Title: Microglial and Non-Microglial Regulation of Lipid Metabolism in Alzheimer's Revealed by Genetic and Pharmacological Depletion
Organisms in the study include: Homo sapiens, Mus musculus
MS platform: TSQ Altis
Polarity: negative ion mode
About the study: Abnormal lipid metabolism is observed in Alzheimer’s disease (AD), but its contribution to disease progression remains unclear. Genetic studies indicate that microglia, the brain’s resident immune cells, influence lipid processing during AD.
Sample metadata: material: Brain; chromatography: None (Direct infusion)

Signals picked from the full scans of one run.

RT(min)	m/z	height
0.20	690.3	5.9e4
0.20	774.9	5.6e4
0.20	818.2	5.3e4
0.20	832.6	4.6e4
0.20	668.3	4.2e4
0.20	878.1	4.0e4
0.20	716.3	4.0e4
0.20	717.2	4.0e4
0.20	888.4	3.9e4
0.20	824.1	3.8e4
0.20	777.0	3.6e4
0.20	856.4	3.5e4
0.20	812.5	3.4e4
0.20	923.3	3.3e4
0.20	945.4	3.1e4
0.20	821.4	3.0e4
0.20	937.5	3.0e4
0.20	944.2	2.8e4
0.20	867.2	2.7e4
0.20	694.4	2.6e4
0.20	866.4	2.5e4
0.20	606.3	2.5e4
0.20	655.2	2.5e4
0.20	649.2	2.3e4
0.20	897.3	2.3e4
0.20	758.6	2.2e4
0.20	950.3	2.2e4
0.20	640.1	2.2e4
0.20	707.1	1.9e4
0.21	627.1	8.3e4
0.21	733.2	5.8e4
0.21	921.3	4.9e4
0.21	862.5	4.1e4
0.21	789.2	4.0e4
0.21	727.1	4.0e4
0.21	960.9	3.7e4
0.21	771.3	3.4e4
0.21	751.8	3.3e4
0.21	981.6	3.2e4
0.21	629.8	3.0e4
